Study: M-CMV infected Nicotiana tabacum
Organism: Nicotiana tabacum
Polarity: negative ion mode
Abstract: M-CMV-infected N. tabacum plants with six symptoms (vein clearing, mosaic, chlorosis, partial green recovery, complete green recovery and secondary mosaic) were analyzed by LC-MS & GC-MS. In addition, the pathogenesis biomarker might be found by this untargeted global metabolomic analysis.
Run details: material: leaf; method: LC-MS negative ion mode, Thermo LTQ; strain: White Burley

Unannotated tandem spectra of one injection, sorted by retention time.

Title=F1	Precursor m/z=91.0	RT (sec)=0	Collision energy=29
{90.9, 100},
{89.8, 5}

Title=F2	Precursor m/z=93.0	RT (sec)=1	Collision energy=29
{92.8, 100},
{73.9, 1}

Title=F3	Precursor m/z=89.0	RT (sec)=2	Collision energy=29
{88.8, 100},
{87.9, 8}

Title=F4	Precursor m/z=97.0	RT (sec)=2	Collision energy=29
{96.7, 100},
{52.7, 3}

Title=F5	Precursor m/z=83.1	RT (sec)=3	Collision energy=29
{82.8, 100}

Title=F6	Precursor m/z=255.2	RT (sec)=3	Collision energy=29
{255.3, 100},
{237.3, 37},
{212.2, 11},
{193.1, 9},
{208.3, 7},
{194.8, 7},
{211.0, 5},
{239.2, 5},
{122.8, 5},
{225.2, 3},
{182.8, 3},
{210.0, 3},
{233.5, 3},
{238.2, 2}

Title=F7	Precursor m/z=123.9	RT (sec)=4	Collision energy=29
{79.7, 100},
{61.7, 95},
{123.9, 69},
{104.8, 24},
{105.9, 4},
{59.6, 4},
{103.9, 3}

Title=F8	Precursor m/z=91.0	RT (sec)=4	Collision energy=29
{90.7, 100},
{72.0, 1}

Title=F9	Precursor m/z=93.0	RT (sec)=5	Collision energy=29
{92.7, 100},
{60.9, 1}

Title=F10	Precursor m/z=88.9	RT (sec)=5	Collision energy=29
{88.9, 100},
{87.9, 11}

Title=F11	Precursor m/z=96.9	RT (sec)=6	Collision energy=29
{96.7, 100},
{52.8, 4}

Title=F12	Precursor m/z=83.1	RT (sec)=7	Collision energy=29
{82.7, 100}

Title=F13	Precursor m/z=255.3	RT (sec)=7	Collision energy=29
{255.3, 100},
{237.1, 33},
{211.0, 25},
{193.0, 10},
{230.7, 8},
{179.0, 6},
{238.2, 6},
{235.8, 6},
{189.2, 6},
{163.0, 5},
{195.1, 5},
{209.2, 5},
{212.2, 5},
{207.9, 4}

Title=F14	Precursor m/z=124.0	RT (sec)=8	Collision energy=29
{61.8, 100},
{79.6, 83},
{123.8, 75},
{104.7, 22},
{105.9, 5},
{59.8, 4},
{95.1, 3}

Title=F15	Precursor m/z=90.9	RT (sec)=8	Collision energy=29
{90.7, 100}

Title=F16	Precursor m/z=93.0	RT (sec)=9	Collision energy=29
{92.7, 100},
{92.1, 8}

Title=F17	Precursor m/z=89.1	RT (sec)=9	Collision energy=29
{88.7, 100},
{87.7, 6}

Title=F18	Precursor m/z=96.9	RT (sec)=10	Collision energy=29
{96.8, 100},
{52.6, 5}

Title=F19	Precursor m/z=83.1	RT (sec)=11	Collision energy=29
{82.7, 100},
{81.8, 1}

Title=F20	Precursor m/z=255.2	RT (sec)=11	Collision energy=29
{255.1, 100},
{236.9, 38},
{193.2, 13},
{242.2, 10},
{246.0, 10},
{212.2, 8},
{245.0, 8},
{210.4, 7},
{171.2, 6},
{164.1, 6},
{201.1, 5},
{183.3, 3},
{231.8, 2},
{228.7, 2}

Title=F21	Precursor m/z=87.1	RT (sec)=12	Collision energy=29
{86.8, 100},
{85.9, 5}

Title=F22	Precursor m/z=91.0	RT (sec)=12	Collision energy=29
{90.8, 100},
{88.9, 1}

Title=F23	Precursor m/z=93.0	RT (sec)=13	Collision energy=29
{92.8, 100},
{73.9, 1}

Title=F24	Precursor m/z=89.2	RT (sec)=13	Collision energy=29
{87.7, 100}

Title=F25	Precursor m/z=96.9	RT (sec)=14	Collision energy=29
{96.6, 100},
{52.7, 3}

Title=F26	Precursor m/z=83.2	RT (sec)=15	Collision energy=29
{82.8, 100}

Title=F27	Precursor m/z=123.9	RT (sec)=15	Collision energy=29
{61.8, 100},
{123.9, 70},
{79.5, 61},
{104.9, 16},
{103.9, 7},
{106.1, 4}

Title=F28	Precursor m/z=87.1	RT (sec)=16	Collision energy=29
{86.8, 100},
{85.9, 5}

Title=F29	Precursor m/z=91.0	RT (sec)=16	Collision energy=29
{90.7, 100},
{89.9, 5}

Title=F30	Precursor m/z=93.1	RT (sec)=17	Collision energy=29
{92.8, 100}

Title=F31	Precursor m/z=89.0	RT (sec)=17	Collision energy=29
{88.8, 100},
{87.7, 9}

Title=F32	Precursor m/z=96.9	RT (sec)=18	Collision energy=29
{96.7, 100},
{52.7, 3}

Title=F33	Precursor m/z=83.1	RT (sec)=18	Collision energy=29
{82.9, 100}

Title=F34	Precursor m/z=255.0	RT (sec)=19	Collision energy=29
{255.3, 100},
{237.1, 37},
{211.1, 22},
{244.9, 13},
{195.2, 12},
{231.9, 12},
{241.1, 12},
{236.1, 8},
{234.5, 7},
{235.2, 5},
{192.0, 5},
{110.9, 4},
{228.1, 4},
{223.3, 3}

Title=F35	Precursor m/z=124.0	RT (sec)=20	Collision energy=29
{61.7, 100},
{79.6, 78},
{123.8, 57},
{104.8, 10},
{91.9, 9},
{103.8, 8},
{92.8, 5},
{96.9, 4}

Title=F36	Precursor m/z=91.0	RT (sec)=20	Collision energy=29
{90.7, 100},
{90.0, 13}

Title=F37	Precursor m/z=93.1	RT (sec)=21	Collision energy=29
{92.8, 100}

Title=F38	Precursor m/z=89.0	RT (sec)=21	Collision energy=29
{88.7, 100},
{70.9, 1}

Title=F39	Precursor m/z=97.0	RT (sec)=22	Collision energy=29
{96.7, 100},
{52.7, 4}

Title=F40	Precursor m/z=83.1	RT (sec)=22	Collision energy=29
{82.9, 100}

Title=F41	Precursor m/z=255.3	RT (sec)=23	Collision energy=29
{255.3, 100},
{236.8, 36},
{237.6, 18},
{211.0, 11},
{228.3, 10},
{233.5, 9},
{223.3, 8},
{226.9, 8},
{231.1, 8},
{88.9, 4},
{196.9, 4},
{238.4, 3},
{242.4, 3},
{162.9, 3}

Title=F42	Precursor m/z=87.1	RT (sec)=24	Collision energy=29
{86.8, 100},
{85.8, 5}

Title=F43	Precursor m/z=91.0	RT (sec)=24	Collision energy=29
{90.9, 100},
{90.1, 11}

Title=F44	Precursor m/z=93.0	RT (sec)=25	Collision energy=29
{92.7, 100}

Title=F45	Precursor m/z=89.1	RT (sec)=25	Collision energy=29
{88.8, 100},
{87.9, 4}

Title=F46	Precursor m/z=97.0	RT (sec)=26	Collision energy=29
{96.7, 100},
{52.7, 4},
{78.9, 1}

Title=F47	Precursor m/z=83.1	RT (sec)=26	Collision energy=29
{82.7, 100}

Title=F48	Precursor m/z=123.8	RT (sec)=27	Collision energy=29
{79.7, 100},
{61.7, 96},
{123.9, 90},
{79.1, 15},
{105.1, 11},
{104.0, 8},
{105.8, 5},
{92.9, 4},
{59.7, 3}

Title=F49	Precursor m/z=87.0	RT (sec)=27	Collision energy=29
{86.7, 100}

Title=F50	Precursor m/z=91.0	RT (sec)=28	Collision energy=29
{90.7, 100},
{88.9, 1},
{70.9, 1}

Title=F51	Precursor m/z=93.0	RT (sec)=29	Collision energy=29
{92.8, 100},
{72.0, 1},
{73.1, 1},
{59.1, 1}

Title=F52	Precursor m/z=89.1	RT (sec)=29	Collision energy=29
{88.8, 100},
{87.7, 5}

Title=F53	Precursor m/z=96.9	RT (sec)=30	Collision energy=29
{96.7, 100},
{52.7, 4}

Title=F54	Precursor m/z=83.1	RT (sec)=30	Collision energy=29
{82.9, 100}

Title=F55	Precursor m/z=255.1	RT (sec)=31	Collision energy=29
{255.3, 100},
{237.1, 32},
{236.1, 13},
{238.2, 11},
{152.9, 9},
{178.7, 8},
{211.2, 6},
{150.0, 3},
{139.9, 3},
{193.2, 3},
{227.9, 2},
{88.8, 2},
{209.2, 2},
{80.8, 2}

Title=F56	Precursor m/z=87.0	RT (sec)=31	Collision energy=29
{86.8, 100},
{85.9, 8}

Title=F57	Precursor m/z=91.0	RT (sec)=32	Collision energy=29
{90.8, 100},
{72.9, 1},
{70.9, 1},
{89.0, 1},
{73.9, 1}

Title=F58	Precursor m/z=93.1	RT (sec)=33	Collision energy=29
{92.8, 100},
{59.9, 1}

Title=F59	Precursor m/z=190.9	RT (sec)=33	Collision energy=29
{110.8, 100},
{172.8, 40}

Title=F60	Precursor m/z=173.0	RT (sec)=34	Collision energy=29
{128.8, 100},
{110.8, 50}
